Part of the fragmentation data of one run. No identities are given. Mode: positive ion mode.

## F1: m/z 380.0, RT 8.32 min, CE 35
[311.9, 100]
[336.0, 10]

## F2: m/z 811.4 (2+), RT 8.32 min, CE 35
[308.2, 3]
[666.1, 18]
[667.0, 4]
[671.6, 3]
[680.1, 61]
[681.0, 15]
[722.8, 21]
[723.5, 3]
[728.0, 6]
[736.3, 61]
[737.0, 100]
[737.9, 5]
[788.2, 24]
[789.0, 4]
[793.2, 9]
[794.1, 5]
[802.2, 5]
[994.5, 5]
[1065.4, 8]
[1066.5, 7]
[1067.4, 3]
[1136.5, 3]
[1164.5, 20]
[1165.5, 16]
[1166.6, 3]
[1221.5, 6]
[1222.6, 8]
[1223.7, 3]

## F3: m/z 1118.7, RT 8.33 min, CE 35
[600.4, 100]
[668.3, 35]
[1059.3, 39]

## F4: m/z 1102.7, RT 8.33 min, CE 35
[339.3, 13]
[357.2, 4]
[391.3, 4]
[485.2, 25]
[486.2, 22]
[487.1, 6]
[504.3, 4]
[505.3, 5]
[514.3, 5]
[598.5, 5]
[607.4, 4]
[608.4, 16]
[632.6, 4]
[633.4, 5]
[647.2, 17]
[648.3, 38]
[665.3, 100]
[666.3, 94]
[834.3, 6]
[835.4, 5]
[891.5, 7]
[892.5, 10]
[971.4, 6]
[989.4, 5]
[1043.6, 18]
[1044.5, 43]
[1083.9, 21]
[1084.6, 40]

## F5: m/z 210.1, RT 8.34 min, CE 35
[175.0, 6]
[192.9, 100]

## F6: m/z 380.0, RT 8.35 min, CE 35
[311.4, 12]
[312.1, 100]
[336.0, 13]

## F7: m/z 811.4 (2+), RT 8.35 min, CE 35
[308.2, 4]
[666.3, 14]
[666.9, 2]
[679.9, 29]
[680.6, 31]
[722.8, 11]
[723.5, 2]
[728.0, 5]
[736.7, 100]
[737.6, 21]
[788.3, 14]
[789.1, 4]
[793.3, 6]
[794.0, 5]
[994.4, 3]
[995.5, 3]
[1065.5, 3]
[1066.5, 5]
[1067.5, 3]
[1164.6, 11]
[1165.6, 13]
[1166.6, 5]
[1221.6, 5]
[1222.6, 6]

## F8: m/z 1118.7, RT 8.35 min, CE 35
[646.8, 100]
[850.5, 40]
[1097.9, 35]

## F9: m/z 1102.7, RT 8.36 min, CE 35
[339.2, 4]
[357.3, 3]
[391.2, 3]
[485.3, 20]
[486.3, 16]
[487.2, 2]
[504.4, 4]
[536.3, 2]
[598.2, 4]
[607.3, 8]
[608.2, 6]
[633.3, 2]
[647.3, 25]
[648.3, 16]
[665.3, 100]
[666.3, 61]
[834.1, 3]
[891.3, 5]
[892.3, 11]
[893.4, 4]
[970.6, 3]
[971.5, 7]
[989.4, 4]
[1043.5, 8]
[1044.5, 18]
[1074.6, 3]
[1083.5, 14]
[1084.5, 27]

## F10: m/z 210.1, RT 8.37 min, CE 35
[175.1, 5]
[193.0, 100]

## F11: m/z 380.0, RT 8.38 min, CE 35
[311.9, 100]
[336.0, 10]

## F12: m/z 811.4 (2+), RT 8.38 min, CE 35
[308.2, 2]
[456.3, 2]
[666.1, 12]
[667.0, 2]
[671.5, 2]
[679.8, 21]
[680.5, 37]
[722.7, 11]
[723.4, 3]
[727.8, 6]
[728.6, 4]
[736.7, 100]
[737.4, 21]
[738.1, 2]
[788.0, 7]
[788.7, 12]
[793.2, 5]
[794.0, 6]
[801.7, 5]
[994.5, 4]
[995.6, 2]
[1065.5, 5]
[1066.5, 6]
[1164.5, 12]
[1165.6, 14]
[1166.6, 3]
[1221.7, 6]
[1222.7, 5]

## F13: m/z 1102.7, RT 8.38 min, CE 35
[339.4, 7]
[372.0, 4]
[391.3, 4]
[485.3, 24]
[486.3, 17]
[487.4, 5]
[504.2, 8]
[505.2, 4]
[514.3, 4]
[607.4, 9]
[608.3, 7]
[647.3, 28]
[648.4, 27]
[665.3, 100]
[666.3, 85]
[745.2, 4]
[746.4, 5]
[874.4, 4]
[891.4, 6]
[892.4, 11]
[893.4, 8]
[971.7, 5]
[989.6, 7]
[1043.5, 6]
[1044.5, 24]
[1074.7, 4]
[1083.7, 12]
[1084.6, 43]

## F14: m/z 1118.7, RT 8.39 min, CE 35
[668.6, 58]
[962.7, 100]
[973.1, 33]

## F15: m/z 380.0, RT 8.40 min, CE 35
[311.9, 100]
[336.0, 11]

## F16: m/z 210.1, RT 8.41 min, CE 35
[175.0, 6]
[192.9, 100]

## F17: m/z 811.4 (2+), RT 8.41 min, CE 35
[308.3, 3]
[538.2, 2]
[666.1, 10]
[680.1, 43]
[681.0, 8]
[722.6, 10]
[723.6, 3]
[727.9, 3]
[736.6, 100]
[737.4, 18]
[787.8, 5]
[788.6, 12]
[792.8, 3]
[793.6, 9]
[801.7, 5]
[994.5, 3]
[995.6, 2]
[1065.5, 7]
[1066.5, 4]
[1164.5, 15]
[1165.6, 9]
[1166.6, 3]
[1221.6, 4]
[1222.7, 5]

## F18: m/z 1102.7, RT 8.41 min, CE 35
[339.2, 7]
[372.1, 4]
[391.1, 5]
[485.3, 19]
[486.3, 25]
[487.4, 6]
[504.2, 4]
[505.2, 5]
[536.3, 4]
[607.4, 13]
[608.3, 12]
[633.4, 4]
[647.3, 21]
[648.4, 30]
[665.3, 83]
[666.3, 100]
[875.6, 4]
[891.5, 4]
[892.4, 8]
[893.4, 7]
[970.5, 4]
[971.5, 4]
[989.4, 6]
[1043.7, 13]
[1044.5, 24]
[1074.6, 9]
[1083.7, 13]
[1084.6, 52]

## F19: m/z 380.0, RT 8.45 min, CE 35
[311.9, 100]
[336.0, 9]

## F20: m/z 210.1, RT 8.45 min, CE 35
[175.0, 6]
[193.0, 100]

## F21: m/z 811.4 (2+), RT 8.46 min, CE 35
[308.2, 2]
[456.2, 2]
[665.8, 6]
[666.7, 10]
[680.1, 46]
[681.0, 9]
[722.7, 13]
[723.5, 2]
[728.0, 5]
[736.6, 100]
[737.5, 22]
[788.2, 14]
[789.1, 6]
[793.2, 5]
[793.9, 5]
[801.7, 4]
[994.6, 3]
[1065.5, 8]
[1066.5, 5]
[1164.6, 16]
[1165.6, 14]
[1166.7, 3]
[1221.6, 6]
[1222.6, 6]

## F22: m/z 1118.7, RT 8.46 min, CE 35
[668.5, 100]

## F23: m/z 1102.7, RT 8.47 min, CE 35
[339.3, 6]
[357.2, 3]
[372.3, 3]
[391.4, 7]
[485.3, 20]
[486.4, 12]
[504.2, 5]
[514.4, 3]
[536.2, 3]
[607.3, 9]
[608.4, 4]
[647.2, 35]
[648.2, 13]
[665.2, 100]
[666.3, 51]
[746.3, 3]
[891.4, 5]
[892.4, 12]
[893.5, 5]
[970.5, 4]
[971.6, 4]
[988.5, 2]
[1043.3, 14]
[1044.5, 17]
[1073.4, 5]
[1074.6, 3]
[1083.5, 18]
[1084.6, 25]

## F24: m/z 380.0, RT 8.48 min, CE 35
[312.0, 100]
[336.0, 7]

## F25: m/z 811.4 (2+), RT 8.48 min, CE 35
[666.1, 15]
[679.8, 21]
[680.5, 32]
[722.7, 12]
[723.5, 3]
[727.9, 4]
[736.7, 100]
[737.5, 16]
[788.2, 15]
[788.9, 4]
[793.6, 7]
[802.1, 3]
[994.5, 5]
[1065.4, 8]
[1066.5, 5]
[1164.5, 12]
[1165.6, 13]
[1166.6, 3]
[1221.6, 5]
[1222.6, 5]

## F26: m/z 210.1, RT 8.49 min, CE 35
[174.9, 6]
[192.9, 100]

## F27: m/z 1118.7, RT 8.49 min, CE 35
[668.5, 100]

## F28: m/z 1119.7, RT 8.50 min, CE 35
[487.7, 100]
[649.6, 45]
[675.8, 76]

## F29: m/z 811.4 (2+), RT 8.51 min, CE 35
[665.8, 5]
[666.6, 8]
[680.1, 49]
[681.0, 12]
[722.4, 6]
[723.1, 11]
[727.7, 4]
[728.6, 2]
[736.6, 100]
[737.4, 18]
[738.0, 3]
[788.1, 15]
[788.9, 7]
[793.3, 6]
[793.9, 4]
[794.6, 3]
[801.7, 4]
[994.4, 3]
[995.3, 3]
[1065.5, 6]
[1066.5, 6]
[1164.6, 14]
[1165.5, 12]
[1166.6, 4]
[1221.5, 6]
[1222.6, 6]

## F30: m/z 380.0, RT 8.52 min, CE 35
[311.9, 100]
[336.0, 8]

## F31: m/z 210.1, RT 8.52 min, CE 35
[175.0, 6]
[192.9, 100]

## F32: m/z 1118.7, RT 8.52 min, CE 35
[887.7, 100]

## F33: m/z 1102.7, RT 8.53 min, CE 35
[339.2, 5]
[391.3, 6]
[485.2, 24]
[486.2, 15]
[487.2, 4]
[504.4, 4]
[607.2, 9]
[608.2, 9]
[620.3, 4]
[633.2, 5]
[647.4, 24]
[648.4, 28]
[665.3, 100]
[666.3, 93]
[746.4, 6]
[834.6, 3]
[835.3, 4]
[860.5, 4]
[874.3, 3]
[891.5, 4]
[892.4, 12]
[893.4, 7]
[970.6, 3]
[971.3, 7]
[1043.6, 9]
[1044.5, 18]
[1083.7, 13]
[1084.7, 42]

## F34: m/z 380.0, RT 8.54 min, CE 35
[311.9, 100]
[336.0, 6]

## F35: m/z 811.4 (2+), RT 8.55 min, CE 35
[308.1, 3]
[555.4, 3]
[665.8, 8]
[666.5, 10]
[671.4, 3]
[680.1, 70]
[681.0, 13]
[722.7, 19]
[723.6, 3]
[727.3, 3]
[728.1, 8]
[736.3, 67]
[737.1, 100]
[780.6, 3]
[787.8, 13]
[788.5, 22]
[792.7, 3]
[793.8, 11]
[801.5, 5]
[802.2, 4]
[994.5, 4]
[1065.4, 10]
[1066.5, 6]
[1164.5, 20]
[1165.5, 15]
[1166.6, 4]
[1221.5, 8]
[1222.6, 7]

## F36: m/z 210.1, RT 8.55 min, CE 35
[175.1, 6]
[192.9, 100]

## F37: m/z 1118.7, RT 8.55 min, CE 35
[907.4, 100]

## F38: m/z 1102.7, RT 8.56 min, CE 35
[339.2, 8]
[391.2, 4]
[485.3, 21]
[486.3, 19]
[487.3, 6]
[598.4, 5]
[607.3, 8]
[608.4, 10]
[632.3, 4]
[633.3, 4]
[637.2, 4]
[647.3, 25]
[648.4, 34]
[665.3, 100]
[666.4, 91]
[745.5, 4]
[746.4, 5]
[834.4, 4]
[835.3, 4]
[891.5, 6]
[892.5, 13]
[893.5, 7]
[971.4, 11]
[989.5, 3]
[1043.3, 10]
[1044.4, 28]
[1083.8, 16]
[1084.7, 43]

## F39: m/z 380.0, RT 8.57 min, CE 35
[311.9, 100]
[335.9, 6]

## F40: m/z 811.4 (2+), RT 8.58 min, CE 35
[308.2, 3]
[456.3, 3]
[665.8, 4]
[666.6, 13]
[680.2, 44]
[681.0, 15]
[722.8, 15]
[723.5, 4]
[728.0, 7]
[736.7, 100]
[737.4, 23]
[738.2, 2]
[788.3, 14]
[788.9, 5]
[793.6, 9]
[794.5, 3]
[802.0, 5]
[994.5, 4]
[995.5, 3]
[1065.5, 6]
[1066.5, 7]
[1164.6, 12]
[1165.6, 16]
[1166.5, 6]
[1221.5, 4]
[1222.5, 7]
[1223.6, 3]
[1359.7, 2]

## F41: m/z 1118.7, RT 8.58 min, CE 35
[663.3, 100]
[802.6, 47]

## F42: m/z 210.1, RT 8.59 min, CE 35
[175.0, 6]
[192.9, 100]

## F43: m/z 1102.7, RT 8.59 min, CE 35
[339.3, 5]
[372.2, 3]
[391.3, 4]
[485.3, 25]
[486.3, 18]
[487.3, 5]
[504.3, 4]
[607.4, 11]
[608.3, 8]
[620.5, 4]
[633.4, 4]
[647.3, 23]
[648.2, 31]
[665.3, 94]
[666.3, 100]
[746.3, 4]
[860.5, 3]
[875.4, 4]
[892.4, 13]
[893.5, 5]
[970.6, 5]
[971.6, 4]
[988.6, 3]
[989.5, 6]
[1043.6, 6]
[1044.5, 29]
[1084.0, 18]
[1084.6, 36]

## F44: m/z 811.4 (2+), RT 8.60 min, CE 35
[308.4, 3]
[456.3, 2]
[666.1, 14]
[666.9, 2]
[679.8, 19]
[680.4, 40]
[722.7, 16]
[723.6, 2]
[727.7, 7]
[728.5, 2]
[736.7, 100]
[737.5, 19]
[787.8, 4]
[788.5, 16]
[793.2, 4]
[794.0, 5]
[801.4, 2]
[802.1, 2]
[994.4, 4]
[995.5, 3]
[1065.5, 5]
[1066.5, 5]
[1164.5, 13]
[1165.6, 13]
[1166.5, 6]
[1221.6, 4]
[1222.6, 6]
[1223.6, 2]

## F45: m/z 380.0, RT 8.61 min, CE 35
[312.0, 100]
[336.0, 5]

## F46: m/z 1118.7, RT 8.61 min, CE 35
[763.3, 100]

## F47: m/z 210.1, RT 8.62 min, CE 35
[175.1, 6]
[193.0, 100]

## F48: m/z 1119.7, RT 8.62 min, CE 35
[1062.9, 100]

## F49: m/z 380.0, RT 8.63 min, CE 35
[311.9, 100]
[336.0, 5]

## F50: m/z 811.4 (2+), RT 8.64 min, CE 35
[308.3, 4]
[666.0, 8]
[666.6, 8]
[680.2, 48]
[681.0, 11]
[722.4, 4]
[723.1, 12]
[727.6, 3]
[728.5, 2]
[736.7, 100]
[737.5, 26]
[780.5, 2]
[788.2, 17]
[788.9, 7]
[793.6, 8]
[794.3, 3]
[801.7, 3]
[994.4, 4]
[995.4, 3]
[1065.5, 4]
[1066.5, 5]
[1164.5, 13]
[1165.5, 15]
[1166.6, 3]
[1221.7, 5]
[1222.6, 7]
[1223.6, 3]

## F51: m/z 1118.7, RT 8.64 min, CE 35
[667.5, 100]

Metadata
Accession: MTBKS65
